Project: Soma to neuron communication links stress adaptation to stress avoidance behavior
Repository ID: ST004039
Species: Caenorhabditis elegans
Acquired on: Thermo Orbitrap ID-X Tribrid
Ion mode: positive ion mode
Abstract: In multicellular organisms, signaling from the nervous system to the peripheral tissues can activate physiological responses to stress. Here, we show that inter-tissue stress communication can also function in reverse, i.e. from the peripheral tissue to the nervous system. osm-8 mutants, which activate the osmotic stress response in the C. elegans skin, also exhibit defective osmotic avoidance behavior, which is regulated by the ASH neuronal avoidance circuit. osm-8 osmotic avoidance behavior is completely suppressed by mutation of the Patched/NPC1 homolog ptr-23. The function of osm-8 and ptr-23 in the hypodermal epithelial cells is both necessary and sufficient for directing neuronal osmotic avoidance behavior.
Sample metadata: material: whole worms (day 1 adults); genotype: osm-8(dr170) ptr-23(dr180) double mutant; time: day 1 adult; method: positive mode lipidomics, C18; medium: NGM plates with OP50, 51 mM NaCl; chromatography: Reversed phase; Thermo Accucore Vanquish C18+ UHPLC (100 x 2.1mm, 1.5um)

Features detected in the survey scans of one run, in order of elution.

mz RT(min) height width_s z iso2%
634.5409 14.64 5.9e5 8 1 -
413.2664 14.64 4.9e5 20 - -
520.3024 14.64 2.2e5 8 - -
784.5853 14.64 2.1e5 8 1 -
820.6551 14.64 1.9e5 6 - -
819.6589 14.64 1.6e5 6 - -
772.6217 14.66 1.5e6 9 1 -
824.6174 14.66 5.2e5 5 1 -
746.6062 14.66 2.7e5 9 1 -
808.6215 14.66 2.4e5 8 1 -
646.5407 14.69 4.3e5 8 1 -
696.6497 14.69 3.6e5 8 1 -
774.5405 14.71 1.6e5 6 - -
887.7217 14.74 4.6e5 14 1 -
801.6589 14.74 4.2e5 9 - -
838.5720 14.74 2.9e5 12 1 -
530.4782 14.74 2.0e5 8 - -
733.5851 14.74 1.5e5 6 - -
800.5782 14.76 1.2e6 9 1 -
800.6655 14.76 1.1e6 9 1 -
811.6065 14.76 5.8e5 11 2 -
800.5525 14.76 3.7e5 9 1 -
1211.4116 14.76 2.7e5 9 2 -
783.5715 14.76 2.2e5 8 - -
917.7311 14.76 2.0e5 14 1 -
596.5252 14.76 2.0e5 11 1 -
800.5391 14.76 1.6e5 12 1 -
800.6557 14.79 5.0e5 14 - -
796.5826 14.79 4.9e5 14 1 21
901.7357 14.79 2.8e5 12 1 -
552.5351 14.79 1.6e5 8 - -
832.6541 14.81 4.8e5 14 1 -
684.5564 14.81 3.1e5 17 1 -
823.1016 14.81 1.8e5 11 - -
904.6005 14.81 1.6e5 12 - -
690.5433 14.84 6.4e5 8 1 -
742.5748 14.84 4.3e5 9 1 -
838.6314 14.84 3.2e5 11 - -
497.4566 14.86 1.1e6 8 1 -
686.6295 14.86 1.1e6 8 1 -
511.5086 14.86 8.6e5 8 1 10
542.5146 14.86 7.7e5 6 1 -
663.5536 14.86 5.9e5 8 - -
514.4831 14.86 5.8e5 8 1 -
519.4385 14.86 3.1e5 6 - -
555.5097 14.86 2.6e5 6 - -
584.5617 14.86 2.0e5 6 - -
684.6136 14.86 1.7e5 6 - -
641.5718 14.86 1.6e5 6 - -
762.5670 14.89 1.2e6 8 1 -
770.6058 14.89 8.5e5 9 1 -
512.5033 14.89 2.1e5 14 1 -
738.5410 14.89 1.7e5 9 - -
803.5933 14.89 1.5e5 6 - -
764.5576 14.91 1.6e6 8 1 -
1455.1604 14.91 5.3e5 6 1 45
706.5384 14.91 3.0e5 8 1 -
782.5698 14.91 2.9e5 17 - -
446.2750 14.91 2.2e5 29 - -
1477.1424 14.91 2.0e5 6 1 -
466.4617 14.91 1.6e5 6 - -
655.5512 14.94 1.5e6 8 1 -
483.4774 14.94 1.2e6 8 1 -
756.6713 14.94 1.1e6 8 1 13
698.5932 14.94 1.0e6 8 1 -
796.6214 14.94 7.7e5 8 1 -
1327.1216 14.94 7.7e5 6 1 -
728.6400 14.94 4.6e5 8 1 -
1332.0768 14.94 4.4e5 6 1 -
714.6249 14.94 4.2e5 8 - -
766.5744 14.94 3.9e5 9 - -
676.5279 14.94 2.6e5 8 - -
693.5069 14.94 2.4e5 6 - -
405.4456 14.94 2.2e5 6 - -
452.2492 14.94 1.6e5 30 - -
402.2851 14.94 1.6e5 29 - -
790.5961 14.97 1.5e6 11 1 14
807.6225 14.97 7.0e5 9 1 -
835.6537 14.97 6.4e5 9 1 -
422.3995 14.97 5.4e5 8 - -
525.5607 14.97 3.4e5 8 1 -
754.5359 14.97 3.1e5 9 1 -
812.5786 14.97 2.7e5 9 1 -
489.5396 14.97 2.3e5 8 - -
877.7004 14.97 2.0e5 8 1 -
255.1229 14.97 1.9e5 70 - -
804.6927 14.97 1.8e5 8 - -
1464.1030 14.97 1.7e5 6 - -
789.6480 14.99 1.1e6 9 1 -
778.5958 14.99 7.2e5 8 1 -
787.6660 14.99 6.1e5 8 1 -
537.5356 14.99 5.7e5 8 1 -
582.5936 14.99 3.8e5 8 1 -
809.6480 14.99 2.9e5 6 1 -
388.2695 14.99 2.5e5 29 - -
832.7239 14.99 2.2e5 8 - -
1460.1062 14.99 2.1e5 8 1 -
446.3114 14.99 1.8e5 27 - -
595.5888 14.99 1.7e5 9 - -
438.2698 14.99 1.7e5 24 - -
634.5409 15.02 6.9e5 11 1 -
740.5593 15.02 5.9e5 20 1 -
850.6324 15.02 5.3e5 9 1 -
364.2332 15.02 4.9e5 27 - -
352.2332 15.02 2.5e5 27 - -
304.1756 15.02 2.2e5 321 - -
750.5404 15.02 2.1e5 11 - -
478.3012 15.02 2.0e5 27 - -
476.2856 15.02 2.0e5 32 - -
460.2907 15.02 1.7e5 30 - -
346.2226 15.04 4.8e5 29 - -
306.1913 15.04 2.7e5 27 - -
462.3063 15.04 2.5e5 26 - -
406.2800 15.04 1.8e5 27 - -
792.5515 15.07 2.6e5 8 1 -
614.5722 15.07 1.7e5 6 - -
786.6009 15.09 1.3e6 9 1 -
646.5409 15.09 1.3e6 11 1 11
848.6138 15.09 7.3e5 8 1 -
836.6138 15.09 6.2e5 8 1 -
884.6855 15.09 5.8e5 8 1 -
872.6847 15.09 5.6e5 8 - -
781.6195 15.09 4.8e5 9 1 -
808.5835 15.09 2.0e5 8 - -
844.6548 15.09 1.9e5 6 - -
651.4962 15.09 1.9e5 9 - -
663.4540 15.12 1.1e6 9 - -
708.5118 15.12 6.7e5 26 1 15
721.5073 15.12 4.4e5 18 1 13
810.6368 15.12 4.4e5 9 1 -
750.5588 15.12 4.3e5 26 1 -
596.5253 15.12 3.9e5 9 1 -
672.6143 15.12 2.3e5 9 - -
674.5716 15.12 1.9e5 9 - -
802.7135 15.14 3.3e5 5 - -
764.5753 15.14 1.8e5 17 - -
838.6326 15.17 6.5e5 9 1 -
793.6705 15.17 4.9e5 9 - -
413.2664 15.17 4.4e5 27 - -
350.2175 15.17 3.9e5 29 - -
478.3893 15.17 3.3e5 27 - -
334.2226 15.17 3.1e5 30 - -
392.2646 15.17 2.9e5 27 - -
432.2957 15.17 2.6e5 27 - -
720.5542 15.19 1.5e6 8 1 10
436.3423 15.19 1.3e6 26 1 -
362.2175 15.19 7.4e5 32 - -
774.5409 15.19 5.0e5 8 1 -
390.2488 15.19 4.2e5 27 1 -
408.2594 15.19 3.9e5 26 - -
622.5409 15.19 2.8e5 8 1 -
374.2539 15.19 2.3e5 29 - -
422.2750 15.19 2.1e5 26 - -
1494.1271 15.19 1.9e5 5 - -
462.2699 15.19 1.8e5 30 - -
358.2226 15.19 1.7e5 32 - -
506.3326 15.19 1.6e5 27 - -
674.6295 15.22 1.4e6 6 1 -
525.5607 15.22 9.7e5 6 1 -
679.5849 15.22 6.7e5 6 1 -
657.6033 15.22 5.1e5 6 1 -
702.6611 15.22 4.9e5 6 1 -
489.5395 15.22 3.8e5 6 1 -
782.5705 15.22 3.6e5 8 1 -
700.6088 15.22 2.6e5 6 1 -
764.5564 15.22 2.3e5 6 - -
815.6625 15.22 1.5e5 14 1 -
678.5439 15.24 2.9e5 8 1 -
821.6755 15.24 2.7e5 6 1 -
830.6736 15.24 2.4e5 9 1 -
794.6054 15.24 1.8e5 8 1 -
684.2032 15.27 1.1e6 6 1 39
660.5566 15.27 1.0e6 9 1 11
872.6846 15.27 6.6e5 9 1 17
744.5543 15.27 5.9e5 8 1 -
766.5750 15.27 4.1e5 9 1 -
780.5514 15.27 2.5e5 17 1 -
811.6299 15.29 1.6e6 12 1 19
847.7008 15.29 4.6e5 8 1 -
1488.1366 15.29 1.8e5 6 1 -
1490.1136 15.32 4.2e5 6 1 46
754.6187 15.32 3.1e5 9 1 -
820.6538 15.32 2.0e5 9 - -
796.6213 15.35 5.7e5 8 1 -
702.5438 15.35 4.7e5 9 1 -
754.5365 15.35 1.5e5 9 1 -
810.5981 15.37 1.4e6 11 1 9
850.6319 15.37 1.3e6 8 1 23
901.7116 15.40 1.9e5 18 1 -
646.5408 15.42 1.1e6 8 1 -
544.4938 15.42 2.8e5 6 - -
672.5566 15.42 2.5e5 9 1 -
726.5414 15.42 2.1e5 6 - -
674.5725 15.42 1.9e5 6 - -
717.5907 15.45 3.9e5 8 1 -
1432.1112 15.45 3.1e5 5 - -
325.2010 15.45 1.7e5 149 - -
1456.1110 15.47 1.3e6 8 1 45
750.5406 15.47 8.9e5 8 1 -
738.5669 15.47 6.6e5 8 1 23
770.5695 15.47 5.1e5 9 1 -
766.5982 15.47 3.1e5 8 - -
1486.1204 15.47 1.7e5 9 1 -
622.5407 15.50 1.7e6 6 1 8
815.6629 15.50 4.1e5 9 1 -
650.5721 15.50 3.3e5 6 - -
627.4961 15.50 3.2e5 8 - -
1482.1268 15.50 2.1e5 6 - -
432.2593 15.50 2.0e5 88 - -
829.6789 15.50 1.8e5 8 - -
720.5540 15.52 5.7e5 8 1 -
336.2018 15.52 2.9e5 269 - -
849.7139 15.52 2.0e5 6 - -
283.1543 15.55 1.8e5 225 - -
730.6559 15.57 1.8e6 6 1 12
758.6870 15.57 1.6e6 6 1 -
716.5593 15.57 8.2e5 8 1 -
735.6113 15.57 6.6e5 6 1 -
771.6823 15.57 5.3e5 6 1 -
686.5721 15.57 4.3e5 6 1 -
713.6293 15.57 3.9e5 6 1 -
786.6372 15.57 3.8e5 9 1 -
584.5252 15.57 3.6e5 9 1 -
344.2069 15.57 1.9e5 75 - -
589.4805 15.57 1.8e5 8 - -
294.1913 15.57 1.5e5 30 - -
784.5854 15.60 1.2e6 8 1 -
838.6327 15.60 6.8e5 9 1 -
840.6481 15.60 6.6e5 9 1 -
844.6420 15.60 1.7e5 9 1 -
760.6218 15.62 8.8e5 9 1 13
766.5748 15.62 4.7e5 8 1 -
836.6139 15.62 4.5e5 17 1 -
774.6012 15.62 2.3e5 9 1 -
288.1807 15.62 1.9e5 256 - -
700.5517 15.62 1.8e5 8 1 -
784.6199 15.62 1.8e5 12 - -
747.6015 15.65 1.3e6 8 1 10
796.5853 15.65 9.6e5 8 1 -
610.5408 15.65 4.3e5 11 1 -
408.2593 15.65 4.2e5 32 - -
758.6059 15.65 3.1e5 9 1 -
406.2437 15.67 5.1e5 32 1 -
768.5906 15.67 5.1e5 9 1 -
420.2594 15.67 4.5e5 32 - -
708.5119 15.67 4.3e5 33 1 -
392.2646 15.67 3.5e5 26 - -
773.6528 15.67 3.2e5 9 - -
352.2331 15.67 3.1e5 24 - -
302.1963 15.67 2.9e5 88 - -
634.5411 15.67 2.0e5 6 - -
466.3011 15.67 1.5e5 33 - -
660.5565 15.70 1.5e6 9 1 10
798.6372 15.70 7.8e5 9 1 13
478.3893 15.70 5.2e5 24 - -
364.2332 15.70 4.9e5 32 1 -
404.2644 15.70 3.9e5 73 - -
376.2331 15.70 3.8e5 265 - -
688.5879 15.70 3.5e5 8 1 -
665.5119 15.70 3.0e5 9 1 -
462.3063 15.70 2.7e5 32 - -
348.2382 15.70 2.5e5 35 - -
478.3012 15.70 2.3e5 30 - -
418.2801 15.70 2.3e5 70 - -
422.2750 15.70 2.2e5 32 - -
402.2488 15.70 2.2e5 90 - -
290.1963 15.70 1.8e5 30 - -
522.3274 15.70 1.7e5 30 - -
700.5878 15.73 9.1e5 9 1 13
677.5116 15.73 7.9e5 8 1 -
852.6475 15.73 7.1e5 8 1 19
437.3457 15.73 4.9e5 32 1 -
750.5589 15.73 4.3e5 24 - -
334.2226 15.73 3.4e5 32 - -
744.5864 15.73 2.9e5 12 - -
332.2069 15.73 2.8e5 273 - -
320.2069 15.73 2.4e5 304 - -
772.5851 15.75 1.7e6 8 1 14
752.5561 15.75 1.3e6 8 1 -
764.5823 15.75 5.7e5 6 1 -
969.7116 15.75 4.7e5 8 1 19
817.6791 15.75 4.0e5 9 1 -
792.6126 15.75 2.0e5 8 - -
506.2961 15.75 1.5e5 33 - -
761.6530 15.78 8.5e5 8 1 -
720.5541 15.78 5.1e5 8 1 -
494.4932 15.78 2.7e5 6 - -
831.6950 15.78 2.5e5 6 - -
434.2386 15.78 2.3e5 142 - -
697.3655 15.78 2.0e5 6 - -
1476.1369 15.80 1.5e6 6 1 51
596.5614 15.80 1.0e6 8 1 -
808.5851 15.80 9.4e5 8 1 -
578.5507 15.80 4.9e5 8 1 -
791.6276 15.80 2.4e5 9 - -
1472.1392 15.80 1.5e5 9 1 -
742.5748 15.83 1.7e6 9 1 -
1492.1306 15.83 8.3e5 6 1 44
768.5514 15.83 6.0e5 8 1 -
826.6314 15.83 3.6e5 9 1 -
1446.1263 15.83 3.3e5 6 1 50
686.5930 15.83 1.9e5 9 - -
903.7265 15.83 1.6e5 11 1 -
1463.1244 15.85 4.0e5 6 1 -
658.5619 15.85 3.4e5 11 1 -
738.5408 15.85 2.6e5 8 1 -
798.5994 15.85 2.3e5 11 1 -
834.6699 15.88 3.1e5 9 1 -
776.5565 15.88 2.8e5 8 1 -
1470.1265 15.88 2.4e5 6 - -
641.5358 15.88 1.6e5 8 - -
648.5565 15.90 5.2e5 15 1 -
784.5855 15.90 4.9e5 8 - -
844.6897 15.90 3.1e5 9 1 -
808.6193 15.90 2.9e5 8 1 -
836.6137 15.93 1.3e6 9 1 20
791.6640 15.93 6.3e5 9 1 -
773.6157 15.93 2.1e5 9 - -
1489.2054 15.93 2.1e5 6 1 69
814.5813 15.93 2.1e5 8 - -
628.5877 15.95 1.6e6 8 1 -
831.7067 15.95 8.1e5 6 - -
760.6215 15.95 7.1e5 9 1 -
828.6476 15.98 8.3e5 14 1 14
1492.2253 15.98 4.8e5 8 - -
610.5408 15.98 4.7e5 8 - -
852.6475 15.98 4.0e5 8 1 -
406.3038 15.98 1.7e5 8 - -
755.6508 16.00 1.3e6 6 1 -
740.6400 16.00 6.2e5 6 1 -
784.7025 16.00 5.6e5 6 - -
700.6452 16.00 5.3e5 8 1 -
664.5878 16.00 2.8e5 11 1 -
641.5117 16.00 2.7e5 8 1 -
679.5877 16.00 2.4e5 6 - -
553.5557 16.00 2.2e5 6 - -
796.5855 16.03 6.4e5 6 1 -
670.6345 16.03 4.9e5 6 - -
818.6711 16.03 1.7e5 6 - -
835.6901 16.06 1.3e6 8 1 19
764.5824 16.06 8.4e5 8 1 96
556.5666 16.06 6.3e5 6 - -
433.4769 16.06 5.2e5 6 - -
493.4982 16.06 4.3e5 6 - -
533.4906 16.06 4.1e5 6 - -
792.6133 16.06 3.5e5 8 1 -
598.5408 16.06 3.0e5 12 - -
374.2175 16.06 2.1e5 279 - -
943.7226 16.06 1.7e5 6 - -
772.5858 16.08 1.7e6 8 1 12
672.6507 16.08 3.3e5 6 - -
489.5396 16.08 1.7e5 6 - -
691.5847 16.11 1.3e6 8 1 -
808.6272 16.11 8.8e5 9 1 19
756.7077 16.11 8.2e5 8 1 -
712.6452 16.11 7.9e5 8 1 -
525.5607 16.11 4.7e5 6 1 -
655.6239 16.11 2.4e5 6 - -
770.7233 16.11 2.4e5 6 1 -
728.6766 16.11 1.8e5 6 1 -
864.6476 16.13 1.7e6 8 1 18
776.6164 16.13 1.4e6 8 1 18
831.7034 16.13 1.1e6 8 1 20
497.5294 16.13 5.6e5 6 - -
461.5083 16.13 4.2e5 6 - -
1142.6458 16.13 2.9e5 9 1 62
624.5931 16.13 2.7e5 6 - -
772.6662 16.16 6.4e5 8 - -
825.6455 16.16 4.6e5 9 1 -
800.6974 16.16 4.3e5 8 1 -
813.6924 16.16 2.6e5 6 - -
812.6531 16.16 2.4e5 8 1 -
1170.6768 16.16 2.0e5 9 1 -
714.5675 16.16 1.7e5 6 - -
857.6828 16.18 4.5e5 6 1 -
885.7139 16.18 4.1e5 6 - -
738.5409 16.18 3.3e5 8 1 -
686.5722 16.21 5.3e5 8 1 -
615.4971 16.21 4.7e5 6 1 -
649.5599 16.21 2.4e5 8 - -
325.2738 16.21 2.1e5 8 - -
741.5547 16.23 1.7e6 6 - -
840.6480 16.23 8.1e5 9 1 13
743.5530 16.23 4.4e5 6 1 -
784.5854 16.23 4.0e5 8 - -
681.4847 16.23 4.0e5 11 1 -
643.5298 16.23 3.4e5 6 - -
341.3050 16.23 3.1e5 8 - -
701.5829 16.23 2.8e5 6 1 -
638.5727 16.23 2.2e5 6 - -
612.5470 16.23 1.5e5 11 - -
462.2698 16.26 1.9e5 52 - -
959.7176 16.26 1.5e5 11 - -
734.5698 16.28 1.4e6 6 1 14
686.6295 16.28 1.2e6 6 1 -
676.5303 16.28 4.4e5 6 1 -
658.5621 16.28 2.4e5 6 - -
490.3377 16.28 1.6e5 37 - -
818.6717 16.31 1.7e6 6 1 14
760.5853 16.31 1.3e6 8 1 12
